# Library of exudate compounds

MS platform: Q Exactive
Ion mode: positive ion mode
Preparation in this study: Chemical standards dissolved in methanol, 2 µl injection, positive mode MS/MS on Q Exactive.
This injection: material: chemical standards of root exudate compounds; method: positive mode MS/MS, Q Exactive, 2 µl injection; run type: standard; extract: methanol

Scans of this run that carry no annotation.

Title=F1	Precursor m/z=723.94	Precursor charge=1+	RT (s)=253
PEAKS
mz:73.0777 ab:3
mz:86.8872 ab:3
mz:223.9771 ab:4
mz:323.0005 ab:4
mz:445.9580 ab:3
mz:446.9494 ab:5
mz:464.9582 ab:64
mz:465.9496 ab:6
mz:473.9585 ab:100
mz:696.9218 ab:24

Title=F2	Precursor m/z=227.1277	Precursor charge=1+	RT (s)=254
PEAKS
mz:121.1017 ab:6
mz:131.0861 ab:17
mz:145.1016 ab:8
mz:149.0967 ab:36
mz:163.1122 ab:12
mz:167.1073 ab:100
mz:168.1106 ab:7
mz:191.1073 ab:19
mz:209.1179 ab:38
mz:227.1280 ab:11

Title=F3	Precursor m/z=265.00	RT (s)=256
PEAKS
mz:223.9776 ab:42
mz:241.9882 ab:100
mz:256.0039 ab:31

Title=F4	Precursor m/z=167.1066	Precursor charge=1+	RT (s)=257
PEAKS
mz:71.0501 ab:12
mz:79.0552 ab:14
mz:89.0606 ab:12
mz:93.0710 ab:18
mz:105.0706 ab:19
mz:107.0863 ab:73
mz:121.1017 ab:27
mz:149.0237 ab:14
mz:149.0965 ab:100
mz:167.1073 ab:65

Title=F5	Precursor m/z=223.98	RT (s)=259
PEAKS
mz:73.0296 ab:5
mz:80.9901 ab:4
mz:145.8417 ab:5
mz:149.0240 ab:100
mz:150.0275 ab:10
mz:151.0758 ab:11
mz:177.0556 ab:48
mz:178.0582 ab:7
mz:207.1020 ab:21
mz:208.7688 ab:5

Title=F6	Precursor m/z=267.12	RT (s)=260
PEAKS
mz:98.9850 ab:10
mz:155.0475 ab:1
mz:223.9774 ab:5
mz:241.9888 ab:7
mz:249.1104 ab:23
mz:250.1139 ab:1
mz:250.9885 ab:59
mz:267.1211 ab:100

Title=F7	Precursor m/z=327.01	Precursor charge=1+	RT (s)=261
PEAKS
mz:98.9850 ab:100
mz:174.9929 ab:54
mz:251.0007 ab:20
mz:327.0092 ab:2

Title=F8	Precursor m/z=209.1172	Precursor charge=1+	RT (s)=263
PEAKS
mz:107.0862 ab:10
mz:121.1019 ab:8
mz:131.0860 ab:19
mz:135.0811 ab:16
mz:145.1018 ab:13
mz:149.0968 ab:100
mz:163.1124 ab:21
mz:167.1074 ab:18
mz:191.1072 ab:27
mz:209.1178 ab:45

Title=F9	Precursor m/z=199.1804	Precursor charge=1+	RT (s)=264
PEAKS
mz:69.0709 ab:8
mz:74.0975 ab:100
mz:100.0766 ab:33
mz:111.1176 ab:12
mz:140.1130 ab:2
mz:157.1394 ab:20
mz:175.9864 ab:6
mz:182.1548 ab:5
mz:199.1813 ab:93

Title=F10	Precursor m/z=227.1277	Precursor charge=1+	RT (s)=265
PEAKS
mz:121.1020 ab:6
mz:131.0860 ab:15
mz:145.1016 ab:6
mz:149.0967 ab:31
mz:163.1123 ab:13
mz:167.1073 ab:100
mz:181.1231 ab:7
mz:191.1073 ab:18
mz:209.1179 ab:35
mz:227.1281 ab:12

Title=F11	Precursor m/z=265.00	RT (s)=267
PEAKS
mz:223.9775 ab:43
mz:237.9938 ab:2
mz:241.9882 ab:100
mz:256.0040 ab:31

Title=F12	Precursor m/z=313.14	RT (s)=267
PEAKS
mz:91.0551 ab:100
mz:92.0584 ab:4
mz:149.0239 ab:56
mz:150.0273 ab:3
mz:205.0871 ab:5
mz:272.9708 ab:28

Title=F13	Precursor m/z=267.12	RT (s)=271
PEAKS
mz:73.0221 ab:1
mz:98.9850 ab:12
mz:109.9409 ab:1
mz:136.0618 ab:2
mz:155.0473 ab:3
mz:223.9778 ab:3
mz:241.9876 ab:6
mz:249.1105 ab:24
mz:250.9883 ab:48
mz:267.1211 ab:100

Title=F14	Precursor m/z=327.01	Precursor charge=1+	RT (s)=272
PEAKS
mz:98.9850 ab:100
mz:174.9928 ab:56
mz:251.0010 ab:20
mz:327.0090 ab:4

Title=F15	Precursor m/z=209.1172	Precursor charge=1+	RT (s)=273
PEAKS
mz:107.0863 ab:13
mz:121.1018 ab:8
mz:131.0863 ab:25
mz:135.0807 ab:17
mz:145.1018 ab:12
mz:149.0967 ab:100
mz:163.1122 ab:16
mz:167.1072 ab:18
mz:191.1071 ab:27
mz:209.1177 ab:50

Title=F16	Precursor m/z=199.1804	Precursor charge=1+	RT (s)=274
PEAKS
mz:69.0709 ab:10
mz:74.0975 ab:100
mz:83.0863 ab:3
mz:100.0765 ab:37
mz:111.1174 ab:11
mz:140.1126 ab:3
mz:157.1394 ab:29
mz:175.9858 ab:3
mz:182.1540 ab:6
mz:199.1812 ab:99

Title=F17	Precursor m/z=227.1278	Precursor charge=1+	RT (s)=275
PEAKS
mz:107.0862 ab:6
mz:121.1020 ab:6
mz:131.0861 ab:12
mz:145.1020 ab:6
mz:149.0967 ab:32
mz:163.1124 ab:12
mz:167.1073 ab:100
mz:191.1073 ab:15
mz:209.1178 ab:36
mz:227.1282 ab:10

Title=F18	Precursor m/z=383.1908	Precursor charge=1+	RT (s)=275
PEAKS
mz:193.1344 ab:1
mz:219.1435 ab:12
mz:220.1478 ab:1
mz:313.1773 ab:2
mz:383.1916 ab:100

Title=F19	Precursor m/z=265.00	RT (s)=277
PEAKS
mz:196.9666 ab:2
mz:223.9776 ab:43
mz:241.9882 ab:100
mz:256.0039 ab:30

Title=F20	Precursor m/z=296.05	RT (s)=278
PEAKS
mz:59.0503 ab:6
mz:88.0767 ab:16
mz:184.0197 ab:100
mz:185.0235 ab:5
mz:223.9783 ab:5
mz:240.0824 ab:69
mz:241.0834 ab:4
mz:241.9882 ab:6
mz:250.9888 ab:49
mz:269.0348 ab:30

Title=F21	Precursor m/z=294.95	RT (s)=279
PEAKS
mz:101.0606 ab:3
mz:157.0499 ab:18
mz:157.8231 ab:3
mz:184.0200 ab:27
mz:219.1437 ab:13
mz:239.7892 ab:3
mz:240.0827 ab:12
mz:250.9889 ab:15
mz:269.0354 ab:13
mz:294.9527 ab:100

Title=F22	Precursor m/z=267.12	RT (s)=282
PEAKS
mz:98.9850 ab:12
mz:155.0484 ab:1
mz:223.9776 ab:4
mz:241.9884 ab:5
mz:249.1104 ab:24
mz:250.1131 ab:1
mz:250.9885 ab:56
mz:267.1211 ab:100

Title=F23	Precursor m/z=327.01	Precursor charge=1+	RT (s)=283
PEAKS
mz:98.9850 ab:100
mz:174.9928 ab:54
mz:251.0010 ab:18

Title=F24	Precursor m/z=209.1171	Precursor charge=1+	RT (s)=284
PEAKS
mz:107.0863 ab:10
mz:121.1020 ab:8
mz:131.0860 ab:20
mz:135.0808 ab:18
mz:145.1015 ab:14
mz:149.0966 ab:100
mz:163.1123 ab:23
mz:167.1074 ab:23
mz:191.1072 ab:24
mz:209.1176 ab:51

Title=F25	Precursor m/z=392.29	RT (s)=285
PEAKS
mz:57.0710 ab:10
mz:71.0865 ab:23
mz:113.1330 ab:3
mz:141.1138 ab:4
mz:149.0238 ab:100
mz:150.0271 ab:15
mz:167.0344 ab:26
mz:168.0378 ab:6
mz:279.1605 ab:4

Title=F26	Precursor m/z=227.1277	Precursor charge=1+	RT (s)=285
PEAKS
mz:121.1016 ab:8
mz:131.0861 ab:16
mz:149.0966 ab:35
mz:163.1125 ab:10
mz:167.1073 ab:100
mz:168.1112 ab:7
mz:181.1225 ab:7
mz:191.1073 ab:18
mz:209.1180 ab:40
mz:227.1277 ab:11

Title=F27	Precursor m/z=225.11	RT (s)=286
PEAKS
mz:57.0347 ab:6
mz:147.0810 ab:6
mz:151.0759 ab:74
mz:161.0966 ab:5
mz:165.0914 ab:6
mz:179.1073 ab:23
mz:189.0921 ab:13
mz:207.1022 ab:100
mz:208.1058 ab:5
mz:225.1125 ab:40

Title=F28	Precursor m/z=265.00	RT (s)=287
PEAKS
mz:223.9775 ab:42
mz:241.9881 ab:100
mz:256.0038 ab:36

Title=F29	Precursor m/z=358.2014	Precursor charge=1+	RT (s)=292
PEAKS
mz:135.0810 ab:4
mz:161.0965 ab:11
mz:191.1072 ab:100
mz:192.1105 ab:6
mz:330.9210 ab:5
mz:358.2022 ab:45

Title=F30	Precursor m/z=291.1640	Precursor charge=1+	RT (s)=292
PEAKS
mz:127.1174 ab:7
mz:223.9776 ab:9
mz:241.9881 ab:12
mz:250.9885 ab:71
mz:291.1649 ab:100

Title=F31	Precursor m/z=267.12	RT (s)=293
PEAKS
mz:98.9848 ab:14
mz:110.1482 ab:1
mz:155.0470 ab:2
mz:203.9369 ab:1
mz:223.9781 ab:2
mz:241.9878 ab:5
mz:249.1103 ab:24
mz:250.1129 ab:1
mz:250.9885 ab:46
mz:267.1211 ab:100

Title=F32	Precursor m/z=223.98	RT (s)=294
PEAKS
mz:57.0343 ab:6
mz:149.0237 ab:100
mz:151.0757 ab:78
mz:163.0749 ab:7
mz:165.0540 ab:7
mz:174.8840 ab:7
mz:177.0554 ab:45
mz:179.1075 ab:11
mz:189.0912 ab:9
mz:207.1022 ab:97

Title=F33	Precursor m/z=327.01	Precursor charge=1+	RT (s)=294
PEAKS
mz:98.9850 ab:100
mz:174.9928 ab:55
mz:251.0008 ab:19
mz:327.0106 ab:3

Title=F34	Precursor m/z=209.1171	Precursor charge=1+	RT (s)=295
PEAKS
mz:107.0862 ab:11
mz:121.1018 ab:10
mz:131.0857 ab:22
mz:135.0812 ab:16
mz:145.1017 ab:12
mz:149.0966 ab:100
mz:163.1129 ab:20
mz:167.1072 ab:21
mz:191.1071 ab:27
mz:209.1172 ab:56

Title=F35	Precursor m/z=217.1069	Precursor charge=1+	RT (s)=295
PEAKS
mz:89.0606 ab:8
mz:101.0604 ab:7
mz:111.0447 ab:19
mz:129.0554 ab:11
mz:130.0329 ab:4
mz:155.0706 ab:29
mz:173.0815 ab:50
mz:199.0969 ab:8
mz:201.1126 ab:3
mz:217.1067 ab:100

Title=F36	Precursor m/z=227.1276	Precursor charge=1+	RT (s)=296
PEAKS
mz:107.0863 ab:8
mz:114.9618 ab:10
mz:131.0859 ab:20
mz:145.1018 ab:8
mz:149.0966 ab:34
mz:163.1120 ab:14
mz:167.1072 ab:100
mz:191.1072 ab:18
mz:209.1177 ab:39
mz:227.1272 ab:9

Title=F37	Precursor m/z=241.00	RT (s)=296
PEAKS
mz:163.0761 ab:25
mz:177.0916 ab:14
mz:181.0864 ab:51
mz:195.1015 ab:10
mz:195.1232 ab:11
mz:209.0602 ab:11
mz:213.9929 ab:100
mz:223.0974 ab:89
mz:223.9776 ab:66
mz:232.0039 ab:69

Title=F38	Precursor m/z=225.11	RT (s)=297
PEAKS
mz:57.0346 ab:11
mz:119.0861 ab:8
mz:151.0759 ab:93
mz:161.0966 ab:9
mz:163.1120 ab:9
mz:179.1070 ab:21
mz:189.0919 ab:12
mz:207.1021 ab:100
mz:208.1053 ab:8
mz:225.1126 ab:32

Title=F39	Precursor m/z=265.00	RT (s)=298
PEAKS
mz:196.9669 ab:2
mz:223.9774 ab:45
mz:241.9880 ab:100
mz:256.0037 ab:32

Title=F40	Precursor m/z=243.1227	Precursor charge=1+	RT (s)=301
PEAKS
mz:119.0860 ab:14
mz:137.0603 ab:9
mz:151.0759 ab:73
mz:161.0966 ab:12
mz:179.1074 ab:30
mz:189.0915 ab:17
mz:207.1024 ab:100
mz:225.1132 ab:37
mz:226.1811 ab:13
mz:243.1227 ab:11

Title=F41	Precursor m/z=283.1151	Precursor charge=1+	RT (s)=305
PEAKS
mz:89.0605 ab:3
mz:114.9620 ab:55
mz:133.0861 ab:2
mz:171.0243 ab:25
mz:203.1057 ab:2
mz:227.0876 ab:6
mz:247.0951 ab:4
mz:265.1053 ab:39
mz:266.1086 ab:1
mz:283.1161 ab:100

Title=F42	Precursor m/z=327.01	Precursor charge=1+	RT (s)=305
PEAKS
mz:98.9849 ab:100
mz:174.9927 ab:54
mz:251.0009 ab:25
mz:327.0078 ab:4

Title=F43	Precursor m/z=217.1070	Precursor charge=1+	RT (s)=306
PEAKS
mz:89.0606 ab:7
mz:101.0604 ab:3
mz:111.0447 ab:20
mz:129.0551 ab:7
mz:130.0328 ab:2
mz:139.0153 ab:2
mz:155.0708 ab:32
mz:173.0814 ab:52
mz:199.0975 ab:8
mz:217.1066 ab:100

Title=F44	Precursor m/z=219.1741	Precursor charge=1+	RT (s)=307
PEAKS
mz:54.0497 ab:1
mz:59.0082 ab:1
mz:65.0634 ab:1
mz:91.8731 ab:1
mz:101.8881 ab:1
mz:156.0750 ab:1
mz:201.1121 ab:1
mz:203.1440 ab:4
mz:205.1600 ab:5
mz:219.1751 ab:100

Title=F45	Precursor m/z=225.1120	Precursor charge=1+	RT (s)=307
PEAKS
mz:57.0345 ab:11
mz:119.0860 ab:12
mz:151.0758 ab:100
mz:152.0793 ab:7
mz:161.0969 ab:10
mz:163.1124 ab:10
mz:179.1071 ab:25
mz:189.0914 ab:13
mz:207.1021 ab:99
mz:225.1127 ab:37

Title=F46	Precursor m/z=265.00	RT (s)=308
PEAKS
mz:196.9671 ab:2
mz:223.9774 ab:45
mz:241.9881 ab:100
mz:256.0037 ab:34

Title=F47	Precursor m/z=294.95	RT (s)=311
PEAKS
mz:59.0501 ab:3
mz:157.0500 ab:12
mz:159.7983 ab:2
mz:184.0199 ab:12
mz:203.0919 ab:4
mz:240.0829 ab:9
mz:250.9886 ab:10
mz:269.0355 ab:3
mz:277.2189 ab:3
mz:294.9525 ab:100

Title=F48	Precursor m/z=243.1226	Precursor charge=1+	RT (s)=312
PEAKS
mz:57.0347 ab:10
mz:119.0864 ab:11
mz:151.0759 ab:62
mz:161.0966 ab:15
mz:179.1072 ab:31
mz:189.0919 ab:16
mz:207.1023 ab:100
mz:225.1129 ab:44
mz:226.1806 ab:11
mz:243.1228 ab:12

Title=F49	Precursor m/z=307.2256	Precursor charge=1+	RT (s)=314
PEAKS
mz:73.0658 ab:1
mz:88.0766 ab:3
mz:149.0250 ab:1
mz:219.1436 ab:2
mz:219.1753 ab:22
mz:220.1781 ab:8
mz:307.2264 ab:100

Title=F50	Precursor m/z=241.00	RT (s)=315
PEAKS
mz:61.0302 ab:10
mz:181.0863 ab:17
mz:195.1230 ab:16
mz:205.0883 ab:12
mz:209.0607 ab:20
mz:212.8797 ab:11
mz:213.9928 ab:100
mz:223.0973 ab:53
mz:223.9772 ab:77
mz:232.0032 ab:74

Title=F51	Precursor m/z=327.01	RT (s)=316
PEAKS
mz:98.9850 ab:100
mz:174.9928 ab:67
mz:251.0010 ab:27
mz:327.0086 ab:4

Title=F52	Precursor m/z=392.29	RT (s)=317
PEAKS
mz:57.0710 ab:11
mz:71.0866 ab:21
mz:72.0898 ab:2
mz:113.1333 ab:4
mz:141.1138 ab:5
mz:149.0239 ab:100
mz:150.0272 ab:17
mz:167.0345 ab:27
mz:168.0379 ab:5
mz:279.1597 ab:5

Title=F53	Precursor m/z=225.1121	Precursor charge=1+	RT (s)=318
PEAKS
mz:57.0346 ab:11
mz:119.0863 ab:11
mz:151.0759 ab:100
mz:161.0967 ab:11
mz:163.1121 ab:11
mz:179.1073 ab:19
mz:189.0907 ab:13
mz:207.1022 ab:92
mz:208.1061 ab:10
mz:225.1129 ab:36

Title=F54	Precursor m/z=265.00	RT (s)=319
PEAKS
mz:223.9776 ab:42
mz:237.9930 ab:2
mz:241.9882 ab:100
mz:256.0039 ab:34

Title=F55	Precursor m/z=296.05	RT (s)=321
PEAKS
mz:60.9315 ab:4
mz:74.0912 ab:34
mz:88.0764 ab:18
mz:170.1726 ab:4
mz:184.0198 ab:100
mz:240.0823 ab:50
mz:250.9892 ab:57
mz:251.1862 ab:7
mz:265.1505 ab:6
mz:269.0345 ab:33

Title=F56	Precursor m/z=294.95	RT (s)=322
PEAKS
mz:59.0500 ab:2
mz:90.1044 ab:2
mz:157.0505 ab:9
mz:184.0195 ab:11
mz:203.0923 ab:8
mz:240.0829 ab:6
mz:250.9891 ab:12
mz:269.0349 ab:6
mz:294.9526 ab:100

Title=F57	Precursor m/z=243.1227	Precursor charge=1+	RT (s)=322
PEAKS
mz:119.0860 ab:17
mz:130.9390 ab:11
mz:137.0603 ab:12
mz:151.0760 ab:73
mz:161.0966 ab:18
mz:179.1072 ab:28
mz:189.0913 ab:18
mz:207.1022 ab:100
mz:225.1129 ab:44
mz:226.1812 ab:15

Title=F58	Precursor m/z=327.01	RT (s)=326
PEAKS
mz:98.9850 ab:100
mz:174.9928 ab:74
mz:251.0009 ab:30
mz:327.0075 ab:3

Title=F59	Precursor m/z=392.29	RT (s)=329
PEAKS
mz:57.0710 ab:9
mz:71.0866 ab:22
mz:72.0898 ab:3
mz:113.1331 ab:3
mz:141.1142 ab:5
mz:149.0239 ab:100
mz:150.0273 ab:18
mz:167.0345 ab:31
mz:168.0378 ab:5
mz:279.1607 ab:4

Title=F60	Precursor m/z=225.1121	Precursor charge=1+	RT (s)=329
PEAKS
mz:57.0346 ab:11
mz:119.0863 ab:7
mz:133.1020 ab:7
mz:151.0759 ab:100
mz:161.0962 ab:8
mz:163.1123 ab:10
mz:179.1074 ab:21
mz:189.0917 ab:9
mz:207.1022 ab:85
mz:225.1126 ab:31

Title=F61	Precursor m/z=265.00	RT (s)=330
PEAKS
mz:100.0767 ab:2
mz:223.9776 ab:43
mz:241.9882 ab:100
mz:256.0039 ab:35

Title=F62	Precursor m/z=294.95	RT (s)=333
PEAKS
mz:59.0504 ab:3
mz:101.0599 ab:2
mz:157.0496 ab:8
mz:184.0200 ab:11
mz:203.0916 ab:6
mz:240.0824 ab:8
mz:250.9894 ab:11
mz:269.0364 ab:3
mz:277.2159 ab:2
mz:294.9527 ab:100

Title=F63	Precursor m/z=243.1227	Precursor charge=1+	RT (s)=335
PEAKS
mz:57.0346 ab:13
mz:119.0861 ab:14
mz:151.0758 ab:77
mz:161.0970 ab:12
mz:163.1125 ab:12
mz:179.1073 ab:34
mz:189.0910 ab:21
mz:207.1022 ab:100
mz:225.1129 ab:51
mz:226.1809 ab:20

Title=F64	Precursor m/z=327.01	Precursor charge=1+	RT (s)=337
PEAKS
mz:98.9850 ab:100
mz:174.9928 ab:52
mz:251.0010 ab:23
mz:327.0085 ab:4

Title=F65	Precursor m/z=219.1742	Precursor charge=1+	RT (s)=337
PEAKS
mz:84.1046 ab:1
mz:85.0294 ab:2
mz:147.0660 ab:1
mz:170.9982 ab:1
mz:174.0847 ab:1
mz:201.1116 ab:1
mz:203.1441 ab:4
mz:205.1586 ab:5
mz:219.1751 ab:100

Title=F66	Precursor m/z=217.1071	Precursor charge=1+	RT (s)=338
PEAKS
mz:89.0606 ab:10
mz:111.0448 ab:22
mz:129.0553 ab:13
mz:130.0328 ab:11
mz:147.0661 ab:2
mz:155.0710 ab:35
mz:173.0814 ab:58
mz:174.0856 ab:3
mz:199.0968 ab:8
mz:217.1067 ab:100

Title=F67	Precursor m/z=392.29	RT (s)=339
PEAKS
mz:57.0710 ab:11
mz:71.0865 ab:24
mz:72.0898 ab:3
mz:113.1334 ab:2
mz:141.1140 ab:4
mz:149.0239 ab:100
mz:150.0272 ab:18
mz:167.0345 ab:29
mz:168.0381 ab:6
mz:279.1603 ab:4

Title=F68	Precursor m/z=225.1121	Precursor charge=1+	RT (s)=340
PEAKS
mz:57.0347 ab:11
mz:151.0759 ab:100
mz:152.0790 ab:7
mz:161.0964 ab:9
mz:163.1123 ab:11
mz:179.1073 ab:23
mz:189.0915 ab:9
mz:207.1022 ab:90
mz:208.1058 ab:6
mz:225.1128 ab:33

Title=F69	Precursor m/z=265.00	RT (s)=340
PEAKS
mz:223.9775 ab:43
mz:237.9930 ab:2
mz:241.9883 ab:100
mz:256.0040 ab:30

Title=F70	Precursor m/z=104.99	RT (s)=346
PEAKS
mz:58.0663 ab:100
mz:62.0610 ab:6
mz:62.9301 ab:6
mz:89.0842 ab:9

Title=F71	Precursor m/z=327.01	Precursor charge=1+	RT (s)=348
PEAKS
mz:98.9850 ab:100
mz:116.9953 ab:2
mz:174.9928 ab:55
mz:251.0009 ab:19
mz:327.0082 ab:3

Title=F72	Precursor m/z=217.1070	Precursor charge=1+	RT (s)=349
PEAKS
mz:83.0499 ab:3
mz:89.0606 ab:7
mz:101.0604 ab:2
mz:111.0448 ab:22
mz:129.0550 ab:9
mz:130.0319 ab:5
mz:155.0708 ab:31
mz:173.0814 ab:43
mz:199.0970 ab:7
mz:217.1068 ab:100

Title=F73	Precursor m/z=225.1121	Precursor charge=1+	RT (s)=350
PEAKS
mz:57.0346 ab:9
mz:119.0862 ab:5
mz:147.0808 ab:9
mz:151.0758 ab:100
mz:161.0969 ab:12
mz:163.1125 ab:11
mz:179.1075 ab:26
mz:189.0918 ab:8
mz:207.1021 ab:92
mz:225.1126 ab:29

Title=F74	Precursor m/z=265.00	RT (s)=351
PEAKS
mz:223.9774 ab:45
mz:241.9881 ab:100
mz:256.0037 ab:34

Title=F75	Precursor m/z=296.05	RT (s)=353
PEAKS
mz:88.0767 ab:21
mz:184.0199 ab:100
mz:240.0823 ab:62
mz:240.1037 ab:7
mz:250.9881 ab:56
mz:269.0359 ab:21

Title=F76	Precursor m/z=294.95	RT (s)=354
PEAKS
mz:59.0501 ab:3
mz:156.9551 ab:2
mz:157.0505 ab:9
mz:184.0197 ab:14
mz:240.0820 ab:8
mz:242.8588 ab:2
mz:250.9884 ab:9
mz:269.0360 ab:4
mz:277.1134 ab:10
mz:294.9527 ab:100

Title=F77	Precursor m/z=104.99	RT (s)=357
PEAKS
mz:55.9582 ab:6
mz:58.0662 ab:100
mz:62.9302 ab:12
mz:88.0761 ab:9

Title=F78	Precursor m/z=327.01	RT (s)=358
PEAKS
mz:98.9850 ab:100
mz:145.1283 ab:3
mz:174.9928 ab:75
mz:217.1131 ab:4
mz:251.0009 ab:31
mz:280.1382 ab:3
mz:281.1443 ab:11
mz:327.0090 ab:4

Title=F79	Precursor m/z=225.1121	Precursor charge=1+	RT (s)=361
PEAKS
mz:57.0346 ab:8
mz:105.0345 ab:4
mz:151.0759 ab:100
mz:161.0966 ab:7
mz:163.1123 ab:14
mz:179.1067 ab:15
mz:189.0916 ab:4
mz:207.1023 ab:83
mz:208.1054 ab:4
mz:225.1129 ab:20

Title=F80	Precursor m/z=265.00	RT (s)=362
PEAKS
mz:223.9777 ab:47
mz:241.9883 ab:100
mz:256.0041 ab:33

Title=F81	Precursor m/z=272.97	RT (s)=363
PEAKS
mz:111.8906 ab:2
mz:203.0330 ab:10
mz:272.9707 ab:100

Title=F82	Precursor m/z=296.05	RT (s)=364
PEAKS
mz:50.0543 ab:3
mz:59.0504 ab:7
mz:76.0151 ab:3
mz:88.0766 ab:22
mz:184.0198 ab:100
mz:240.0825 ab:57
mz:250.9873 ab:42
mz:269.0359 ab:27

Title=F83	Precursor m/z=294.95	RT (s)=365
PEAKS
mz:59.0503 ab:2
mz:88.0766 ab:2
mz:157.0502 ab:7
mz:184.0197 ab:12
mz:203.0924 ab:4
mz:223.0016 ab:2
mz:240.0832 ab:4
mz:250.9888 ab:8
mz:277.1119 ab:7
mz:294.9529 ab:100

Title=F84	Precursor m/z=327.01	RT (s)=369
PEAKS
mz:98.9850 ab:100
mz:174.9928 ab:70
mz:251.0010 ab:27
mz:280.1385 ab:3
mz:281.1445 ab:9
mz:327.0097 ab:3

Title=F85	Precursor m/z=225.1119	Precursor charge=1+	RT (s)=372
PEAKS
mz:57.0345 ab:5
mz:100.1126 ab:5
mz:137.0603 ab:6
mz:147.0809 ab:5
mz:151.0758 ab:100
mz:161.0964 ab:5
mz:163.1124 ab:10
mz:179.1075 ab:20
mz:207.1022 ab:90
mz:225.1130 ab:27

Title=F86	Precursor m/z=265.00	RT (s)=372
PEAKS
mz:223.9775 ab:44
mz:237.9928 ab:3
mz:241.9881 ab:100
mz:256.0038 ab:33

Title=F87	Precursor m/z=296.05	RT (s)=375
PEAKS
mz:59.0504 ab:3
mz:81.9267 ab:3
mz:88.0767 ab:14
mz:150.9727 ab:4
mz:184.0199 ab:100
mz:240.0823 ab:54
mz:250.9886 ab:29
mz:269.0352 ab:19

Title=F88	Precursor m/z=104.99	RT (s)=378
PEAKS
mz:58.0662 ab:100
mz:60.0818 ab:6
mz:64.9286 ab:6
mz:89.0845 ab:7

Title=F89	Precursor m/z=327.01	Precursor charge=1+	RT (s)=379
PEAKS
mz:98.9849 ab:100
mz:174.9926 ab:52
mz:217.1128 ab:3
mz:251.0009 ab:20
mz:281.1430 ab:6
mz:327.0092 ab:3

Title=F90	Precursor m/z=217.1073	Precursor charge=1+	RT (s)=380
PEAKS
mz:83.0863 ab:3
mz:89.0606 ab:9
mz:101.0605 ab:7
mz:111.0446 ab:21
mz:129.0551 ab:11
mz:130.0325 ab:4
mz:155.0707 ab:32
mz:173.0814 ab:54
mz:199.0972 ab:11
mz:217.1067 ab:100

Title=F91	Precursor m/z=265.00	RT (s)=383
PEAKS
mz:132.1024 ab:4
mz:223.9776 ab:49
mz:241.9882 ab:100
mz:256.0039 ab:34

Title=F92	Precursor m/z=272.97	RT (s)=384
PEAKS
mz:52.9474 ab:1
mz:57.9005 ab:1
mz:69.0634 ab:1
mz:203.0335 ab:13
mz:272.9707 ab:100

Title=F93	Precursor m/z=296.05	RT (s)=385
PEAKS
mz:59.0502 ab:5
mz:68.0141 ab:3
mz:80.9480 ab:4
mz:88.0766 ab:18
mz:161.1648 ab:4
mz:184.0195 ab:100
mz:240.0820 ab:52
mz:250.9885 ab:39
mz:269.0343 ab:22

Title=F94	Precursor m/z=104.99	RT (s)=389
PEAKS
mz:58.0663 ab:100
mz:62.0611 ab:7
mz:64.9281 ab:10
mz:88.0765 ab:10
mz:89.0845 ab:8

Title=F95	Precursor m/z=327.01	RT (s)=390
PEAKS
mz:98.9849 ab:100
mz:174.9927 ab:62
mz:251.0008 ab:30
mz:327.0096 ab:4

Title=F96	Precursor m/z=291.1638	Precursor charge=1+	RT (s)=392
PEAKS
mz:223.9777 ab:1
mz:241.9883 ab:2
mz:250.9882 ab:13
mz:291.1647 ab:100

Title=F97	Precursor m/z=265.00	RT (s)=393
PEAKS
mz:223.9775 ab:48
mz:241.9882 ab:100
mz:246.1498 ab:4
mz:256.0039 ab:33

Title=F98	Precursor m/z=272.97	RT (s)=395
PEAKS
mz:104.9816 ab:1
mz:203.0328 ab:10
mz:214.2705 ab:1
mz:238.2727 ab:1
mz:272.9703 ab:100

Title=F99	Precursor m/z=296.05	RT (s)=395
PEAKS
mz:59.0505 ab:5
mz:88.0767 ab:18
mz:161.9055 ab:4
mz:184.0197 ab:100
mz:240.0822 ab:61
mz:241.9880 ab:5
mz:250.9886 ab:36
mz:269.0357 ab:17
mz:273.7993 ab:4
mz:275.1934 ab:4

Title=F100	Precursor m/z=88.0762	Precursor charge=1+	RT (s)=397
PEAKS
mz:56.0506 ab:2
mz:70.0661 ab:24
mz:72.0454 ab:6
mz:72.0816 ab:2
mz:88.0765 ab:100

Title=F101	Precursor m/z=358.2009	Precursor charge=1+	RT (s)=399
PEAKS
mz:74.0609 ab:2
mz:135.0816 ab:5
mz:161.0964 ab:13
mz:191.1072 ab:100
mz:192.1104 ab:9
mz:212.8770 ab:2
mz:330.9212 ab:12
mz:358.2018 ab:57

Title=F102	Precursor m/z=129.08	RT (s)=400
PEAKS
mz:70.0409 ab:12
mz:70.0661 ab:5
mz:87.0674 ab:100
mz:88.0765 ab:5
mz:111.0923 ab:4
mz:112.0762 ab:2
mz:129.0776 ab:3

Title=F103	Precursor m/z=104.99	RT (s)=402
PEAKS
mz:58.0662 ab:22
mz:60.0819 ab:23
mz:69.0676 ab:3
mz:70.0740 ab:8
mz:71.0803 ab:4
mz:87.0449 ab:3
mz:87.1003 ab:23
mz:88.0844 ab:11
mz:88.1068 ab:42
mz:89.0907 ab:100

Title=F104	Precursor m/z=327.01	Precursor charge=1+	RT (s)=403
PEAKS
mz:98.9849 ab:100
mz:174.9927 ab:56
mz:251.0005 ab:19
mz:327.0074 ab:3

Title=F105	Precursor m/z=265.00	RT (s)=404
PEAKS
mz:100.0766 ab:2
mz:219.1751 ab:2
mz:223.9774 ab:41
mz:237.9933 ab:2
mz:241.9636 ab:3
mz:241.9882 ab:100
mz:256.0037 ab:33

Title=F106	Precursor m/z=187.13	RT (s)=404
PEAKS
mz:83.0863 ab:11
mz:88.0224 ab:73
mz:104.9930 ab:45
mz:105.0490 ab:3
mz:142.0690 ab:2
mz:187.1268 ab:100

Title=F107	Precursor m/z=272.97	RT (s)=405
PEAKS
mz:58.9504 ab:2
mz:59.0078 ab:2
mz:69.0429 ab:2
mz:203.0330 ab:18
mz:212.8531 ab:3
mz:223.0571 ab:2
mz:229.1568 ab:2
mz:236.8759 ab:2
mz:247.1047 ab:2
mz:272.9703 ab:100

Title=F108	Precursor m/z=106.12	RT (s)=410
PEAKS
mz:58.0662 ab:13
mz:70.0741 ab:10
mz:71.0804 ab:4
mz:87.1005 ab:4
mz:88.0766 ab:3
mz:88.0847 ab:3
mz:88.1068 ab:23
mz:89.0907 ab:100
mz:90.0941 ab:4
mz:106.1171 ab:52

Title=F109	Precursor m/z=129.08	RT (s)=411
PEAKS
mz:70.0410 ab:12
mz:70.0661 ab:5
mz:87.0674 ab:100
mz:88.0765 ab:6
mz:111.0924 ab:3
mz:112.0764 ab:2
mz:129.0775 ab:3

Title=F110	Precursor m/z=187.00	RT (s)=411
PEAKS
mz:83.0865 ab:11
mz:88.0224 ab:74
mz:104.9930 ab:100
mz:105.0488 ab:3
mz:142.0690 ab:3

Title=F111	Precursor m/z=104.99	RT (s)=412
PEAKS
mz:58.0662 ab:29
mz:60.0819 ab:31
mz:70.0741 ab:14
mz:71.0804 ab:5
mz:86.0943 ab:15
mz:87.1005 ab:59
mz:88.0766 ab:5
mz:88.0845 ab:14
mz:88.1068 ab:80
mz:89.0907 ab:100

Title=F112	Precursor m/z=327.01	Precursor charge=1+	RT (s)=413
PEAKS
mz:98.9849 ab:100
mz:174.9926 ab:55
mz:251.0009 ab:21
mz:327.0085 ab:3

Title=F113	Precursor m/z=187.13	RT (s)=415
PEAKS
mz:83.0864 ab:7
mz:88.0224 ab:46
mz:104.9930 ab:100
mz:105.9964 ab:3
mz:142.0687 ab:3
mz:187.1268 ab:63

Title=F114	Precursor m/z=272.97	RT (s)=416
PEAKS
mz:53.9986 ab:2
mz:61.0058 ab:3
mz:104.9932 ab:6
mz:107.9675 ab:12
mz:145.9127 ab:3
mz:179.9443 ab:3
mz:203.0335 ab:36
mz:212.8852 ab:4
mz:272.9703 ab:100

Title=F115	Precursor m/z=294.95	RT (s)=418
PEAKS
mz:85.8711 ab:2
mz:88.0766 ab:3
mz:125.9548 ab:2
mz:149.0243 ab:3
mz:157.0500 ab:8
mz:184.0197 ab:20
mz:240.0825 ab:12
mz:294.9529 ab:100

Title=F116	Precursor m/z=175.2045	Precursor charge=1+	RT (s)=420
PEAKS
mz:88.0224 ab:10
mz:98.9849 ab:6
mz:118.0869 ab:69
mz:130.0328 ab:8
mz:145.1721 ab:8
mz:146.1781 ab:10
mz:156.1655 ab:13
mz:157.1723 ab:22
mz:158.1781 ab:7
mz:175.2052 ab:100

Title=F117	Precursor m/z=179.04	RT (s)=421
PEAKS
mz:88.0225 ab:11
mz:120.9831 ab:4
mz:138.9932 ab:100
mz:162.0092 ab:2

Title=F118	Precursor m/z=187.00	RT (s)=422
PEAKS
mz:83.0864 ab:4
mz:88.0224 ab:27
mz:104.9930 ab:100
